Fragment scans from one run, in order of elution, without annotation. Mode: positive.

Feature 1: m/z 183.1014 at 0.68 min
109.101:16 113.964:44 119.086:22 123.044:12 123.080:65 125.060:100 127.075:18 133.028:17 137.096:68 141.091:12 147.080:27 155.106:33 165.091:99 183.101:76

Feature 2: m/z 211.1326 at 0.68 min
109.065:100 123.080:29 133.101:50 135.080:82 151.076:37 151.112:45 153.091:86 165.090:32 167.070:74 169.122:99 175.111:41 193.086:60 193.136:70 200.918:71

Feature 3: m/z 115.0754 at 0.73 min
114.971:23 115.055:8 115.076:100 115.095:50 115.123:3

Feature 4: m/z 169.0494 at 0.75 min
109.029:32 109.065:8 111.008:4 111.044:7 123.081:8 125.060:4 126.031:19 141.055:100 151.075:5 154.026:6 169.049:77

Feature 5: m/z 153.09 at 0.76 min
107.049:100 107.086:20 109.065:7 109.101:5 110.036:4 111.044:58 111.081:10 125.060:58 125.096:6 135.080:13 135.117:6 153.091:23

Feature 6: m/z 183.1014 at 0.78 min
109.101:13 113.964:27 119.086:22 123.044:8 123.081:60 125.060:96 127.075:16 137.096:63 141.091:11 141.959:9 147.080:27 155.106:32 165.091:100 183.101:70

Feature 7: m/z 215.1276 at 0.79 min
107.086:24 109.065:38 109.102:28 118.963:53 127.112:86 133.101:32 137.096:26 151.112:41 155.106:69 160.973:26 173.010:28 179.107:77 197.117:40 215.125:100

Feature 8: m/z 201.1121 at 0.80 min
109.065:5 109.101:15 119.086:16 123.081:31 125.060:24 127.075:33 137.096:42 141.091:26 147.080:14 155.107:54 165.091:56 169.013:6 183.101:100 183.137:10

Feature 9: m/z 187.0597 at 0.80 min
105.070:4 109.029:5 123.081:26 127.039:41 127.075:5 141.054:18 141.091:6 151.075:10 155.034:100 169.049:4 169.086:6 187.060:5

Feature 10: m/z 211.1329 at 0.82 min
109.065:71 123.081:29 133.101:55 135.080:71 151.075:29 151.111:42 153.091:67 165.091:22 169.122:100 175.111:35 193.085:49 193.121:28 193.134:46 200.918:43

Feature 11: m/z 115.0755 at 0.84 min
114.971:24 115.055:4 115.076:100 115.095:47 115.123:3

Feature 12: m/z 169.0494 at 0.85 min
109.029:30 109.065:11 111.008:6 111.044:8 123.081:6 125.060:5 126.031:17 141.054:100 151.075:5 154.026:7 169.049:77

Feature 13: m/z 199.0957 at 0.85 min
107.086:20 111.081:38 111.117:28 121.065:15 123.044:14 135.080:46 139.075:33 140.047:76 153.091:34 155.070:19 163.075:50 181.086:100 181.121:17 199.096:21

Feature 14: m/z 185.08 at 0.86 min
107.086:12 109.065:8 111.081:5 121.101:12 125.060:36 125.096:7 139.075:12 139.112:9 149.096:10 153.055:100 154.062:27 167.107:14 170.057:7 185.081:43

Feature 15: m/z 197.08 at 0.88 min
109.065:12 109.101:12 119.086:10 125.060:32 133.101:13 137.059:11 137.096:21 151.039:100 151.075:12 151.112:14 161.096:15 179.070:47 179.106:29 197.079:19

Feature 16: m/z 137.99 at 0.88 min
114.971:100 137.987:71

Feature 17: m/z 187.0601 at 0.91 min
105.070:3 109.029:5 112.016:3 123.081:21 127.039:42 127.075:5 141.055:17 141.091:4 151.075:7 155.034:100 169.049:4 169.086:5 187.060:4

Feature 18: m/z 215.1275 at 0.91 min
107.086:27 109.065:41 109.101:27 111.081:23 125.096:11 127.112:100 133.101:37 137.096:43 151.111:42 155.071:14 155.106:100 179.107:57 197.117:65 215.125:89

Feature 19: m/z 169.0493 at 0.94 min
109.029:28 109.065:4 111.008:6 111.044:6 123.081:4 125.060:7 126.031:17 141.054:100 154.026:6 169.049:80

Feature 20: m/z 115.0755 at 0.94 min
114.971:22 115.039:2 115.054:6 115.076:100 115.095:39

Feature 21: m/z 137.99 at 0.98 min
114.971:100 137.987:64

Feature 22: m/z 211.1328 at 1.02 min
109.065:76 111.081:13 123.081:16 125.060:15 133.101:32 135.080:58 151.112:37 153.091:46 169.122:100 175.111:18 193.085:15 193.120:22 200.918:25 211.131:21

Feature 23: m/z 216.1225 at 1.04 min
111.081:4 135.080:9 139.075:7 153.091:4 163.075:12 181.086:100 192.948:12 198.149:13 199.096:16

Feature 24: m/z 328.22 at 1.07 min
116.071:100 169.133:11 185.165:80 197.128:4 213.160:9 229.154:20

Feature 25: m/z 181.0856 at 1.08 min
107.086:17 111.081:14 111.969:8 117.070:9 121.065:16 121.101:20 123.080:25 135.080:58 139.075:10 139.982:25 153.091:16 163.075:100 163.112:9 181.086:91

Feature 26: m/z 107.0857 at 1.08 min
105.070:50 107.086:100

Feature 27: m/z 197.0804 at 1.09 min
125.060:30 133.101:4 137.096:5 151.039:100 151.075:5 151.111:4 179.070:41 179.106:7 197.081:18

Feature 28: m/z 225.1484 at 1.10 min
105.070:28 107.086:32 109.065:27 119.086:43 121.102:34 123.080:55 137.096:28 139.075:37 149.096:69 161.096:27 165.091:28 189.127:36 207.102:31 207.137:100

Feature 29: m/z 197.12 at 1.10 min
125.060:29 137.096:4 151.039:100 151.075:5 151.112:3 179.070:42 179.105:6

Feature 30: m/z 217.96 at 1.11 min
135.003:4 165.091:5 176.933:11 183.102:19 194.943:100 212.954:6 217.959:22

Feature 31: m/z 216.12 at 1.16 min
111.081:3 135.080:9 139.075:9 153.091:6 163.075:14 181.086:100 192.948:16 198.149:22 199.096:16

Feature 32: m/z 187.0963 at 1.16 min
105.070:11 123.080:100 141.091:13 151.075:41 169.086:18 187.097:8

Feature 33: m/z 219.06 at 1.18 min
119.086:4 159.080:4 159.092:6 160.076:47 177.932:4 184.105:16 189.043:4 191.059:6 194.943:24 195.943:100 201.003:5 202.086:43 203.143:20 219.061:6

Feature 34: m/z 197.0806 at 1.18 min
125.060:29 137.096:4 151.039:100 151.075:5 179.070:44 179.105:6 197.080:17

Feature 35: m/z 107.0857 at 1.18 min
105.045:3 105.070:50 107.086:100

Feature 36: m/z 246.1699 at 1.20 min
105.034:17 109.065:40 123.081:21 125.059:15 132.029:16 133.101:26 135.081:60 151.112:40 153.091:65 169.122:77 175.111:28 193.122:80 211.132:100 223.044:9

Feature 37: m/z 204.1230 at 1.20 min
105.070:8 107.086:3 123.081:100 139.982:57 141.091:30 151.075:63 169.086:68 187.096:92

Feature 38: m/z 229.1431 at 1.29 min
109.065:69 109.101:19 123.081:14 133.101:36 135.080:100 151.112:34 153.091:59 169.122:89 175.111:23 193.122:23 200.918:51 211.133:13 218.928:24 229.140:26

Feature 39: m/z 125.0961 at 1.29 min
105.070:8 107.086:69 109.065:4 111.044:5 125.096:100

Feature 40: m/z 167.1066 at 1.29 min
107.050:10 107.086:83 109.065:100 115.970:15 121.065:15 121.101:52 125.096:20 131.085:14 138.986:11 143.974:21 149.023:19 149.060:22 149.096:76 167.106:95

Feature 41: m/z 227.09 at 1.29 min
109.101:20 123.081:44 139.075:21 151.111:26 155.070:35 167.070:100 178.062:69 181.049:36 181.085:27 195.065:22 209.081:63 209.116:20 209.153:18 227.091:19

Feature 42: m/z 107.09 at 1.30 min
105.045:10 105.070:100

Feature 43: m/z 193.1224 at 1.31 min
105.070:12 107.086:12 119.086:7 123.080:9 133.065:7 133.101:42 135.080:100 141.979:7 147.080:8 147.117:18 151.111:6 169.973:12 175.111:19 193.121:18

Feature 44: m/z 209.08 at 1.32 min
107.086:21 109.065:15 121.101:14 123.081:44 131.086:15 133.101:24 149.096:19 151.112:41 166.062:17 173.132:13 178.062:56 181.086:14 194.057:100 209.079:91

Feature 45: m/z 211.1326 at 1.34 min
107.086:13 109.065:72 111.080:15 125.060:15 133.101:33 135.080:83 151.112:41 153.091:48 169.122:100 175.112:21 193.085:12 193.122:32 200.918:25 211.131:25

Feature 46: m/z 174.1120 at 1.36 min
111.080:4 118.065:6 128.107:100 132.102:65 151.070:4

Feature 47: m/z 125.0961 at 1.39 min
105.070:8 107.049:3 107.086:81 109.065:4 111.044:5 125.096:100

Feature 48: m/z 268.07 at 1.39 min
125.059:9 143.002:12 153.054:39 158.996:20 170.057:18 177.007:9 185.011:8 185.081:100 186.084:9 216.891:56 223.055:16 234.901:26 244.885:76 245.069:9

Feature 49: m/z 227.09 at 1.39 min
109.065:11 123.080:24 139.075:15 151.112:16 155.070:21 166.062:20 167.070:100 178.062:67 181.049:24 181.086:19 195.065:18 209.081:51 209.153:13 227.091:12

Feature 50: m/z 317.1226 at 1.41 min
153.054:9 167.070:23 178.062:18 181.086:11 182.057:19 185.081:17 194.057:100 197.081:64 209.081:49 221.080:13 223.096:9 235.096:18 251.091:11 263.091:36

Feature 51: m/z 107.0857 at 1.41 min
105.045:2 105.070:54 107.086:100

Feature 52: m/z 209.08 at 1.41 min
107.086:12 109.065:13 121.101:11 123.080:41 133.101:20 149.096:14 151.075:11 151.112:32 166.062:16 178.062:49 179.033:12 181.086:16 194.057:100 209.079:83

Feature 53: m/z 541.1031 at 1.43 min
185.081:100 194.976:17 206.976:18 224.987:35 242.998:70 266.997:30 283.029:18 307.027:30 309.008:45 327.018:22 331.030:22 349.039:58 361.038:37 409.061:46

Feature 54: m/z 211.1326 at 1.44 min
107.086:13 109.065:75 109.101:12 111.081:13 125.060:19 133.101:32 135.080:54 151.112:41 153.091:66 165.127:15 169.122:100 175.112:20 193.122:27 200.918:25

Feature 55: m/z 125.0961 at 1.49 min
105.070:11 107.049:3 107.086:93 109.065:6 111.044:10 125.096:100

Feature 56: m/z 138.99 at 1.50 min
111.081:7 115.970:100 121.028:15 121.065:4 121.101:5

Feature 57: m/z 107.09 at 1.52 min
105.045:5 105.070:100

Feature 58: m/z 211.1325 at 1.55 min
107.086:18 109.065:83 125.060:20 133.101:33 135.080:56 151.112:41 153.091:53 165.127:20 169.122:100 175.112:21 190.934:12 193.085:15 193.122:43 200.918:38

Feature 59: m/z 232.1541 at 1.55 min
109.101:23 115.039:23 119.086:6 133.101:58 137.095:7 151.112:29 161.096:8 165.000:11 168.138:10 179.106:100 186.148:32 197.117:66 208.958:11 215.127:11

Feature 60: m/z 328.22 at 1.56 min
133.086:3 169.133:93 197.128:24 229.154:100 231.170:5 328.222:4

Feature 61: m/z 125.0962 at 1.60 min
105.070:9 107.049:4 107.086:72 109.065:4 125.096:100

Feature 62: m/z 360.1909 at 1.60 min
116.071:17 120.081:45 213.123:100 217.133:62 245.129:19

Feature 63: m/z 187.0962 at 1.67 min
105.070:11 123.080:100 141.091:17 151.075:23 169.086:9 187.096:10

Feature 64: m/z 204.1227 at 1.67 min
105.070:6 123.080:100 125.096:6 129.102:14 139.982:33 141.091:41 143.106:9 151.075:33 169.086:37 187.096:75

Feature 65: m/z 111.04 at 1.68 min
111.044:20 111.081:100

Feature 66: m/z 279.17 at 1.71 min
120.081:100 132.102:4 149.023:36

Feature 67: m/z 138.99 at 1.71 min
111.081:7 115.970:100 121.029:17 121.065:3 121.101:4

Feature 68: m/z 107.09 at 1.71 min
105.045:3 105.070:100

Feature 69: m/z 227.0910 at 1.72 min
107.086:6 109.101:6 123.044:11 123.081:15 125.096:6 133.101:7 140.047:42 151.112:11 155.070:71 181.049:100 191.143:6 209.081:30 209.152:8 227.091:12

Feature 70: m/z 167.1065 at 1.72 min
105.034:57 105.070:13 107.086:91 109.065:51 115.970:15 121.101:51 123.081:14 125.096:26 131.085:22 143.975:25 149.023:17 149.060:13 149.096:89 167.106:100

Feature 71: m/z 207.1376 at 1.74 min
105.070:5 107.086:17 119.085:7 121.101:7 123.080:15 137.096:5 147.080:5 147.117:8 149.096:100 161.095:5 161.132:6 165.127:9 189.127:13 207.138:79

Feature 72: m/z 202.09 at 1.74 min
143.107:76 144.044:4 160.075:100 167.106:7 170.059:9 196.940:8 197.012:4 202.086:17

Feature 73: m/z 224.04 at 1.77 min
116.966:13 139.982:14 155.974:8 156.982:3 177.956:5 183.013:12 184.014:5 200.917:5 200.972:4 201.023:100 224.039:82

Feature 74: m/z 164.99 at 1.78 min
100.952:3 116.966:9 118.963:15 119.086:5 123.080:8 139.982:7 141.978:100 147.080:4

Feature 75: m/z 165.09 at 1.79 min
100.952:4 105.070:3 116.966:8 118.963:14 119.086:5 123.080:8 137.096:4 139.982:6 141.978:100 147.080:5 165.090:13

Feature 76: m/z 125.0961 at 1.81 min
105.070:10 107.086:82 125.096:100

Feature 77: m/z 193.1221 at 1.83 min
105.070:63 107.086:44 119.086:40 133.101:89 135.080:42 141.979:24 147.080:29 147.117:100 151.112:23 157.101:24 165.127:43 169.973:53 175.111:66 193.121:97

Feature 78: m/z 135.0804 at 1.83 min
105.070:12 107.049:20 107.086:100 117.070:9 119.086:10 135.080:65

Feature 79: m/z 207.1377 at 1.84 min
105.070:6 107.086:17 119.086:9 121.101:7 123.080:18 137.096:4 147.080:6 147.117:10 149.096:100 161.096:5 161.132:8 165.127:10 189.127:13 207.138:71

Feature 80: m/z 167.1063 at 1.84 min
105.034:86 107.086:93 109.065:57 115.970:12 121.101:52 125.096:24 131.085:15 138.986:9 139.112:11 143.975:18 149.023:16 149.060:16 149.096:86 167.106:100

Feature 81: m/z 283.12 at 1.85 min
123.042:3 247.132:3 265.141:100

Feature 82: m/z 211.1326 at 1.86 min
109.065:30 123.081:28 125.060:65 133.101:45 135.080:32 147.117:26 151.111:25 153.091:100 165.127:39 175.112:36 193.084:46 193.122:71 200.918:40 211.130:52

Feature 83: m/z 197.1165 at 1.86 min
105.070:22 107.085:22 109.065:28 109.101:45 111.080:17 119.086:32 133.101:61 137.060:19 137.096:63 151.075:18 151.111:55 161.096:34 179.106:100 197.116:60

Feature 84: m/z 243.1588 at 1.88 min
101.060:24 105.070:21 107.086:37 109.065:32 123.081:81 125.096:46 137.096:21 147.117:21 149.096:99 151.075:22 153.091:23 167.106:34 189.127:26 207.138:100

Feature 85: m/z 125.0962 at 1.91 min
105.070:6 107.050:3 107.086:38 109.065:1 125.096:100

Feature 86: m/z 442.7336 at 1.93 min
110.071:23 120.081:7 129.102:16 140.068:13 176.118:4 178.813:4 187.107:17 198.088:7 221.140:4 226.083:4 229.154:100 251.149:7 263.138:46

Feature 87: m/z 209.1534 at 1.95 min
107.086:36 109.065:31 121.101:28 123.080:100 125.096:28 133.101:70 135.080:28 139.111:37 149.096:34 151.112:82 163.148:27 173.132:40 191.143:44 209.153:67

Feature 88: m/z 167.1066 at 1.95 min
105.034:81 105.070:11 107.086:100 109.065:62 121.065:13 121.101:57 125.096:23 131.085:16 139.112:11 143.975:13 149.023:10 149.060:21 149.096:98 167.106:100

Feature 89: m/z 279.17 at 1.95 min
103.055:3 120.081:100 149.023:44 166.086:5

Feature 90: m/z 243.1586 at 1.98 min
101.060:24 107.086:41 109.065:47 109.101:24 119.086:24 123.081:39 125.096:47 143.107:25 149.096:85 153.091:43 167.106:38 189.127:25 207.102:27 207.138:100

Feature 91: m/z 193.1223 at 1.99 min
105.070:58 107.086:37 119.086:52 133.101:100 135.080:51 147.081:20 147.117:90 151.111:22 157.101:27 161.059:26 165.127:29 169.973:28 175.111:61 193.122:67

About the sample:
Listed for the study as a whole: Homo sapiens, Felis catus
MS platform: qExactive
Run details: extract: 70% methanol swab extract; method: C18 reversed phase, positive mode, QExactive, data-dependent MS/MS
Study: Fermentation Festival Samples GNPS
Tags: Fermentation
Accession: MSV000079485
